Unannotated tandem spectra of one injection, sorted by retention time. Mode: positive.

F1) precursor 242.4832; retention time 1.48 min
(218.985,999) (219.986,255) (190.990,201) (200.974,149)
(182.964,106) (221.983,51) (192.987,49) (220.983,42)

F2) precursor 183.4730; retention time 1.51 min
(172.979,999) (162.995,757) (154.969,578) (153.010,390)
(174.977,338) (163.996,304) (164.992,251) (173.980,237)
(156.966,199)

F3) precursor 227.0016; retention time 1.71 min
(158.965,999) (166.302,220)

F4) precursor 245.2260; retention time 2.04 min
(230.091,999) (186.101,877) (209.093,321) (227.104,123)
(197.093,105) (231.095,95) (199.109,74) (187.104,71)
(170.082,63) (222.098,45)

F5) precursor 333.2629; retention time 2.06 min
(245.115,999) (186.101,138)

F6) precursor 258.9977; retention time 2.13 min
(244.107,999) (223.109,207) (213.088,137) (245.110,107)
(212.080,92) (241.120,70) (211.109,69) (204.088,61)
(170.082,51) (184.085,51) (245.115,44)

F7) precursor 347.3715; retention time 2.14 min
(259.130,999) (244.107,73) (288.133,58) (314.113,57)
(174.075,47) (317.136,44) (345.149,43) (332.123,41)

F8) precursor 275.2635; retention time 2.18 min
(260.102,999) (176.970,341)

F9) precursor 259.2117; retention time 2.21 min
(244.107,999) (223.109,250) (204.088,191) (218.104,137)
(245.110,129) (213.088,123) (170.082,104) (212.081,97)
(184.085,93) (211.109,85) (176.970,78)

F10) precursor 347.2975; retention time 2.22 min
(259.130,999) (244.107,643) (176.970,141)

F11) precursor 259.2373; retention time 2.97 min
(244.107,999) (223.109,212) (213.088,137) (204.088,128)
(245.110,95) (212.080,86) (170.082,71) (184.085,67)
(211.109,66) (241.120,64) (185.093,47)

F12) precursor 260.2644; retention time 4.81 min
(214.109,999) (160.098,279) (182.082,270) (224.093,225)
(186.077,177) (210.077,153) (212.093,148) (200.093,131)
(180.067,122) (215.112,113) (152.072,107) (154.087,93)
(242.104,91) (184.098,59) (196.098,52) (178.051,43)

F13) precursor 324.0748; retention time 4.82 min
(214.109,999) (260.114,610) (182.082,240) (224.093,147)
(160.098,147) (186.077,134) (210.077,104) (180.067,78)
(292.141,72) (261.118,71) (212.093,62) (200.093,60)
(154.087,48) (176.970,42)

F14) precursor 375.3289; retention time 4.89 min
(260.114,999) (331.152,101) (264.161,89) (294.157,68)

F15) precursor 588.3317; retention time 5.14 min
(520.195,999) (552.222,855) (488.169,277) (553.225,253)
(521.199,239) (196.082,212) (382.173,153) (570.233,143)
(204.088,132) (176.970,129) (218.104,118) (294.066,116)
(307.131,113)

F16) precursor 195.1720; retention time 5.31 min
(176.970,999)

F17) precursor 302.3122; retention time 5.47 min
(281.151,999) (300.138,899) (243.184,571) (176.970,558)
(300.182,517)

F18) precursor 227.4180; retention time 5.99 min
(209.166,999) (210.169,148)

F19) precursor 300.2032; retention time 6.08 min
(283.177,999) (177.113,415) (300.204,177) (284.180,87)
(298.203,67) (195.124,58) (298.167,53) (243.143,48)
(239.150,45) (176.970,41)

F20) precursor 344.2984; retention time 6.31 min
(327.203,999) (177.113,361) (328.207,175) (221.140,127)
(239.150,98) (283.177,61) (178.117,46) (342.193,42)

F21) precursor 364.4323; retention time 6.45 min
(362.198,999) (362.162,612) (349.141,465) (347.162,376)
(347.126,363) (362.235,345) (362.173,345) (331.131,336)
(176.970,272) (348.110,263) (348.147,234) (321.147,234)
(182.107,233) (340.177,233)

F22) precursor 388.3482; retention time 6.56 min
(371.230,999) (177.113,329) (372.233,187) (283.177,80)
(221.140,77) (265.166,60) (327.203,58)

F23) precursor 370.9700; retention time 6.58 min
(177.113,999) (369.168,297) (327.204,226) (369.204,159)
(265.166,132) (194.128,127) (352.141,111) (351.110,110)
(335.115,107) (369.132,105) (351.121,95) (352.105,93)
(353.125,91) (178.116,90) (337.094,89) (176.970,87)
(221.140,84)

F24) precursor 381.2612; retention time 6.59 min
(379.189,999) (379.152,898) (365.136,579) (363.157,526)
(363.121,496) (365.125,465) (363.110,437) (364.141,424)
(366.121,392) (246.187,388) (351.121,375) (364.105,326)
(347.115,313) (319.119,305) (366.157,292) (201.165,272)
(317.104,268) (327.204,261) (362.126,260) (361.141,246)
(379.233,236) (364.178,224) (363.146,220) (345.099,219)

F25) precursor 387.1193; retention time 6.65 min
(280.106,999) (385.199,826) (351.157,815) (385.163,686)
(351.110,680) (371.230,652) (367.189,539) (353.125,524)
(369.120,505) (366.120,489) (368.136,468) (369.168,454)
(176.970,454) (380.209,427) (354.121,425)

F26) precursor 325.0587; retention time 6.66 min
(323.162,999) (323.126,466) (310.154,437) (266.164,369)
(307.131,315) (308.115,302) (306.099,284) (305.115,246)
(306.135,228) (323.206,216) (291.136,205) (305.151,205)
(176.970,181) (293.115,181) (309.146,179) (308.151,167)

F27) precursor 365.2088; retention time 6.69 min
(363.157,999) (349.141,644) (365.210,496) (363.194,485)
(347.126,365) (350.126,315) (348.110,286) (363.201,284)
(335.126,273) (348.146,270) (350.235,255) (347.115,244)
(347.162,236) (349.130,229) (304.120,208) (348.158,208)
(303.125,203) (331.120,203)

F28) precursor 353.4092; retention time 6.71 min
(351.157,999) (335.126,619) (338.125,507) (337.141,455)
(351.194,452) (336.146,397) (351.201,372) (335.162,368)
(337.130,368) (335.115,350) (320.115,341) (336.110,338)
(334.130,318) (351.120,294) (289.109,286) (334.094,282)
(319.119,269) (307.120,262) (321.110,257) (273.114,253)
(307.131,250) (319.131,248)

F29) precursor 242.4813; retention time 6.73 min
(182.119,999) (183.122,102) (168.103,48) (210.114,48)
(182.082,43)

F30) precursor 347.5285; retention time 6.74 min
(315.136,999) (242.140,215) (316.139,187) (317.151,66)
(176.970,65) (183.122,64) (331.131,63) (345.183,56)

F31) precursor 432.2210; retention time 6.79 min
(415.256,999) (416.260,188) (177.113,176) (221.140,85)
(327.203,52) (371.230,50) (309.193,49) (432.215,41)

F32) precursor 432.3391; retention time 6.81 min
(415.256,999) (416.259,202) (177.113,186) (430.174,108)
(351.157,94) (430.199,94) (221.140,87) (417.168,78)
(327.203,74) (395.147,71) (395.184,70) (430.162,64)
(424.200,59) (369.168,57) (371.230,57) (413.147,57)
(379.188,56) (388.162,56) (335.162,54) (397.115,53)
(430.225,52) (386.183,51) (392.173,51) (384.168,51)
(415.126,50)

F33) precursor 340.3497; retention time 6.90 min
(322.251,999) (323.254,185) (209.166,51) (161.126,49)

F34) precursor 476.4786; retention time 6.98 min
(459.283,999) (460.286,240) (177.113,173) (413.147,102)
(439.162,93) (469.137,85) (334.203,75) (427.126,65)
(221.140,61) (407.136,61) (443.157,60) (153.095,60)
(442.137,56) (461.159,54) (428.158,49) (415.126,49)
(396.168,47) (265.166,45) (309.193,45) (382.152,44)
(383.147,43) (474.190,42) (467.169,41)

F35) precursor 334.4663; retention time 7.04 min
(332.188,999) (319.131,509) (167.102,503) (301.156,477)
(332.146,464) (168.110,414) (305.115,404) (318.136,384)
(332.224,376) (176.970,374)

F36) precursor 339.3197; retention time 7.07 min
(324.170,999) (203.108,427) (337.141,288) (337.178,272)
(235.134,245) (322.130,204) (321.147,194) (322.167,187)
(325.173,183) (323.126,156) (280.156,147) (337.222,141)
(277.109,131) (170.099,129) (307.131,127) (320.115,123)
(309.146,112) (323.115,110)

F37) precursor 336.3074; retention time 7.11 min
(334.203,999) (334.167,120) (319.131,111) (324.170,97)
(320.115,94) (321.146,83) (334.178,67) (321.135,67)
(305.115,66) (318.136,63) (307.131,62) (317.115,60)
(167.102,58) (320.151,58) (319.120,58) (334.130,58)
(176.970,54)

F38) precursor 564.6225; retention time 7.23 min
(547.336,999) (548.339,277) (427.126,88) (177.113,76)
(549.341,58) (188.122,56) (429.142,51) (407.136,50)
(425.147,49) (467.158,47) (414.179,43) (221.140,42)
(427.174,41)

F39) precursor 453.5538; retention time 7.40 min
(435.336,999) (151.116,554) (322.251,310) (436.339,258)
(227.175,92) (323.254,52)

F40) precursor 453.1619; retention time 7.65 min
(435.131,999) (451.174,898) (451.210,889) (419.136,866)
(437.147,750) (423.131,691) (435.168,662) (435.336,645)
(433.152,633) (429.142,601) (436.163,544) (419.173,539)
(151.116,522) (417.157,518) (405.121,501) (437.183,487)
(417.121,482) (421.152,476) (410.147,439) (391.141,436)
(435.179,429) (176.093,408) (437.158,396) (434.147,393)
(451.247,366) (451.163,365) (437.111,353) (438.143,346)

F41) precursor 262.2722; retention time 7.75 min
(220.073,999) (217.098,724) (234.125,566) (202.062,147)
(221.076,111) (218.102,101) (173.108,84) (216.114,83)
(235.128,69) (244.110,67)

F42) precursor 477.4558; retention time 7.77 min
(262.120,999) (220.073,137) (263.124,114) (217.098,105)
(234.125,46)

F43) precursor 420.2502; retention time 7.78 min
(220.073,999) (262.120,551) (217.098,492) (263.124,462)
(418.225,173) (418.261,124) (403.141,118) (405.157,112)
(418.189,99) (405.121,94) (405.168,82) (387.146,71)
(255.099,70) (403.152,62) (404.173,62) (404.137,61)
(375.146,58) (403.178,58) (402.157,56) (359.151,55)
(401.162,55) (383.136,54) (202.062,52) (389.136,52)
(405.131,50) (391.152,49) (385.131,47)

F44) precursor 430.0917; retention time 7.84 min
(216.124,999) (413.147,341) (395.136,293) (411.131,291)
(393.157,289) (411.168,261) (393.120,239) (428.194,217)
(397.152,211) (428.158,197) (367.141,180) (379.141,177)
(397.115,175) (412.163,168) (375.146,163) (215.123,155)
(410.147,154) (365.125,142) (410.183,135) (395.172,133)
(381.120,130) (428.230,127) (377.162,126) (411.178,122)
(383.136,120) (377.126,118) (428.246,117) (379.105,116)

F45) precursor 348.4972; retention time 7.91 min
(316.193,999) (174.110,979) (346.240,681) (346.203,498)
(319.131,470) (287.129,445) (259.203,426) (333.135,401)
(317.896,369) (176.970,348) (315.125,325) (269.119,308)
(259.098,305)

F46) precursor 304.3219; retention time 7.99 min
(182.119,999) (183.122,115)

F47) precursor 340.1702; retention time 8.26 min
(294.172,999) (203.108,463) (286.049,293) (262.145,232)
(308.151,226) (235.134,206) (295.175,167) (322.130,157)
(175.113,157) (308.115,153) (338.235,150) (207.139,145)
(323.114,132) (321.135,125) (230.119,121) (233.119,121)
(261.114,117) (295.119,115) (338.162,114) (307.119,111)
(279.124,109) (293.140,108) (323.151,107) (310.131,105)
(247.098,96) (275.129,95) (325.130,95) (202.124,92)

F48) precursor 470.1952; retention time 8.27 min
(437.147,999) (451.162,957) (435.167,860) (433.152,856)
(453.142,846) (468.189,793) (453.178,773) (419.136,707)
(437.183,653) (455.157,622) (435.131,621) (423.131,620)
(468.261,614) (452.158,599) (468.225,598) (407.136,554)
(405.157,521) (405.121,510) (451.126,507) (409.152,504)
(421.152,490) (203.108,488) (391.141,464) (454.173,459)
(451.199,455) (419.173,449) (437.110,445) (421.115,428)

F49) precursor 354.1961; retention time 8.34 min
(301.072,999) (354.193,518) (308.187,181) (294.172,139)
(302.076,92) (352.250,67) (203.108,52) (337.130,47)
(309.191,43) (262.145,43) (307.119,42) (335.151,42)

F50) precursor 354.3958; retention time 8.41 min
(294.172,999) (262.145,265) (203.108,241) (322.167,175)
(295.175,173) (235.134,156) (177.097,136) (230.119,77)
(207.139,56) (200.145,54) (155.108,52) (175.113,49)
(290.141,48) (263.149,46) (234.150,41)

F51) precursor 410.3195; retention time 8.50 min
(393.157,999) (391.141,892) (375.146,737) (377.125,735)
(395.136,635) (408.241,610) (393.120,601) (377.162,596)
(391.177,515) (349.131,514) (363.146,504) (408.168,480)
(345.135,478) (394.152,462) (395.172,446) (347.151,436)
(373.130,432) (392.173,432) (380.136,422) (363.110,413)
(408.204,406) (361.130,387) (333.135,344) (365.162,341)
(399.168,335) (392.136,325) (317.141,318) (367.141,306)

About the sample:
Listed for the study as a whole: Synechococcus, environmental samples
Mass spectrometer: solariX
Preparation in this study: Solid-phase extraction of DOM (PPL), LC-MS/MS in positive mode on a solariX instrument.
This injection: method: positive mode MS2, solariX; material: marine dissolved organic matter extract
Title: DOM Interlab-LCMS 2021- Lab 023
MassIVE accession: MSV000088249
